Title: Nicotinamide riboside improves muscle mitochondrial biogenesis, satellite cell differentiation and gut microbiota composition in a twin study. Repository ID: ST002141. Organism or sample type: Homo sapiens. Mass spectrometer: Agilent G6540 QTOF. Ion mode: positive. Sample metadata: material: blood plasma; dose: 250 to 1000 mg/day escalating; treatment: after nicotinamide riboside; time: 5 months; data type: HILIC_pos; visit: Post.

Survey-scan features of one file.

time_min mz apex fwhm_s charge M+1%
10.17 295.210 7.6e2 16 - -
10.17 97.968 4.3e2 7 - -
10.17 227.167 4.3e2 7 - -
10.17 226.181 4.3e2 15 - -
10.17 496.419 4.1e2 13 - -
10.17 131.929 3.9e2 7 - -
10.17 111.055 3.7e2 28 - -
10.18 322.284 5.0e2 7 - -
10.20 312.239 4.7e2 13 - -
10.20 123.056 4.6e2 4 - -
10.21 237.232 7.0e2 18 - -
10.22 482.402 6.8e2 12 - -
10.22 281.196 5.4e2 25 - -
10.22 145.984 5.1e2 4 - -
10.23 124.038 4.0e2 12 - -
10.25 336.323 5.1e2 11 - -
10.25 208.170 5.0e2 7 - -
10.25 131.162 4.6e2 5 - -
10.25 113.133 3.9e2 4 - -
10.26 384.402 8.9e2 23 - -
10.26 165.111 8.2e2 12 - -
10.26 393.287 4.9e2 18 - -
10.27 141.959 1.3e3 73 - -
10.27 143.117 5.9e2 6 - -
10.29 158.154 1.1e3 20 - -
10.29 209.138 5.6e2 10 - -
10.29 203.064 5.0e2 10 - -
10.31 424.362 5.4e2 15 - -
10.31 664.450 4.2e2 5 - -
10.31 322.285 4.1e2 7 - -
10.32 123.055 4.3e2 5 - -
10.32 139.049 3.9e2 7 - -
10.33 350.326 4.7e2 7 - -
10.33 148.096 3.7e2 5 - -
10.34 310.309 5.3e2 10 - -
10.35 226.178 4.2e2 5 - -
10.35 298.221 3.8e2 15 - -
10.38 358.368 5.7e2 9 - -
10.39 222.113 1.1e3 26 - -
10.39 428.336 6.2e2 9 - -
10.39 243.288 6.1e2 9 - -
10.39 325.200 5.0e2 16 - -
10.39 369.384 5.0e2 12 - -
10.39 199.143 4.5e2 4 - -
10.39 181.133 4.5e2 9 - -
10.39 272.231 3.8e2 10 - -
10.40 150.112 6.7e2 12 - -
10.41 208.134 7.2e2 16 - -
10.41 123.086 5.4e2 6 - -
10.42 212.149 8.3e2 18 - -
10.42 209.138 6.8e2 9 - -
10.42 240.177 4.5e2 22 - -
10.42 125.070 4.2e2 5 - -
10.43 235.001 8.3e2 7 - -
10.43 225.131 8.0e2 10 - -
10.44 150.127 4.6e2 4 - -
10.45 437.345 1.0e3 54 - -
10.45 312.236 6.4e2 13 - -
10.46 223.155 1.2e3 13 - -
10.47 309.227 1.1e3 34 - -
10.47 199.131 7.1e2 14 - -
10.47 237.231 7.0e2 3 - -
10.47 214.252 5.2e2 4 - -
10.48 112.039 5.9e2 6 - -
10.48 271.917 5.1e2 15 - -
10.48 157.134 4.8e2 9 - -
10.48 238.171 4.5e2 5 - -
10.48 155.081 4.4e2 12 - -
10.48 924.016 4.3e2 28 - -
10.49 111.055 3.9e2 9 - -
10.50 227.175 6.0e2 7 - -
10.50 226.162 5.1e2 6 - -
10.50 151.035 4.4e2 5 - -
10.51 148.111 5.0e2 11 - -
10.51 395.167 4.7e2 3 - -
10.52 512.416 4.4e2 7 - -
10.52 540.444 3.9e2 6 - -
10.53 165.112 7.0e2 6 - -
10.53 179.128 4.9e2 21 - -
10.53 162.125 3.8e2 9 - -
10.54 358.369 5.6e2 11 - -
10.55 225.133 5.6e2 17 - -
10.55 298.222 4.6e2 16 - -
10.55 197.127 3.7e2 8 - -
10.57 239.148 7.7e2 12 - -
10.57 322.285 5.1e2 26 - -
10.57 316.323 4.3e2 12 - -
10.57 556.439 4.2e2 8 - -
10.59 193.143 1.3e3 10 - -
10.59 119.089 1.1e3 9 - -
10.59 195.188 3.9e2 7 - -
10.60 149.023 1.0e3 7 - -
10.60 123.084 8.9e2 8 - -
10.60 340.352 5.5e2 13 - -
10.60 166.087 3.9e2 5 - -
10.61 413.265 4.2e2 12 - -
10.62 251.186 1.5e3 35 - -
10.62 168.123 1.1e3 32 - -
10.62 394.165 1.1e3 23 - -
10.62 435.323 1.1e3 13 - -
10.62 281.196 1.1e3 6 - -
10.62 273.253 5.8e2 16 - -
10.62 90.935 4.2e2 7 - -
10.63 340.350 5.1e2 10 - -
10.63 419.316 5.0e2 13 - -
10.64 295.212 1.4e3 20 - -
10.64 312.239 5.0e2 10 - -
10.64 114.091 4.6e2 17 - -
10.64 112.039 4.4e2 16 - -
10.64 103.050 4.2e2 6 - -
10.65 117.091 4.5e2 4 - -
10.65 369.387 4.3e2 13 - -
10.65 209.135 4.1e2 6 - -
10.66 237.170 1.7e3 33 - -
10.66 142.097 8.9e2 6 - -
10.66 166.123 4.0e2 7 - -
10.66 195.184 4.0e2 7 - -
10.67 326.252 3.8e2 5 - -
10.68 708.514 1.9e3 7 1 45
10.68 707.491 7.5e2 5 - -
10.68 694.492 4.6e2 4 - -
10.68 563.463 4.4e2 2 - -
10.68 178.123 3.9e2 7 - -
10.69 212.145 6.7e2 6 - -
10.70 754.621 1.3e3 7 1 35
10.70 145.075 6.8e2 24 - -
10.70 209.138 5.6e2 8 - -
10.71 235.000 8.6e2 7 - -
10.71 123.054 6.8e2 6 - -
10.71 208.132 6.6e2 4 - -
10.72 109.076 1.2e3 14 - -
10.72 129.102 6.8e2 10 - -
10.72 522.597 6.8e2 4 - -
10.72 226.181 6.5e2 4 - -
10.72 239.151 5.9e2 4 - -
10.72 333.298 4.1e2 3 - -
10.73 768.636 9.7e2 7 - -
10.73 728.598 4.8e2 5 - -
10.73 756.628 4.6e2 7 - -
10.75 794.652 1.3e3 9 1 66
10.75 147.054 4.5e2 5 - -
10.75 714.587 3.8e2 8 - -
10.76 336.324 8.0e2 13 - -
10.76 137.070 7.4e2 8 - -
10.76 784.662 5.9e2 10 - -
10.76 179.127 4.1e2 6 - -
10.77 550.628 4.9e2 5 - -
10.77 656.579 4.0e2 4 - -
10.77 742.623 3.7e2 8 - -
10.77 199.129 3.7e2 4 - -
10.79 172.956 1.1e3 10 - -
10.79 282.276 6.4e2 5 - -
10.80 422.346 4.1e2 7 - -
10.81 766.690 4.9e2 8 - -
10.81 632.411 4.6e2 7 - -
10.82 806.723 7.0e2 8 1 63
10.82 111.055 6.1e2 6 - -
10.82 834.745 5.7e2 4 - -
10.82 880.717 5.4e2 7 1 83
10.82 615.489 5.0e2 12 - -
10.82 620.371 3.9e2 6 - -
10.83 863.692 9.5e2 7 1 74
10.83 124.041 4.4e2 10 - -
10.84 700.626 1.1e3 6 1 42
10.84 658.510 7.0e2 6 - -
10.84 174.954 5.4e2 10 - -
10.84 208.168 4.4e2 5 - -
10.84 792.705 3.8e2 9 - -
10.85 239.149 8.0e2 4 - -
10.85 835.752 4.5e2 7 - -
10.86 820.738 9.1e2 7 1 52
10.86 683.598 7.0e2 7 - -
10.86 131.930 6.5e2 8 - -
10.86 794.719 6.3e2 9 1 44
10.86 780.701 5.0e2 6 - -
10.86 843.844 4.2e2 4 - -
10.86 872.766 3.7e2 7 - -
10.87 309.300 5.1e2 7 - -
10.87 900.798 5.1e2 8 - -
10.87 849.767 4.7e2 7 - -
10.87 898.779 4.4e2 10 1 61
10.88 226.160 1.0e3 9 - -
10.88 874.784 6.3e2 6 - -
10.88 902.816 5.9e2 10 - -
10.88 834.754 4.7e2 6 - -
10.89 796.734 7.0e2 9 1 32
10.89 808.737 6.7e2 6 1 54
10.89 822.749 5.0e2 9 - -
10.89 768.626 4.5e2 7 - -
10.90 848.767 7.6e2 9 - -
10.90 846.753 7.2e2 6 - -
10.90 901.803 3.7e2 10 - -
10.91 876.795 4.2e2 8 - -
10.91 139.122 4.1e2 9 - -
10.92 279.161 4.2e2 7 - -
10.93 336.324 1.7e3 4 - -
10.93 251.183 7.2e2 6 - -
10.93 209.152 4.2e2 4 - -
10.93 609.340 3.7e2 18 - -
10.94 672.528 6.2e2 7 - -
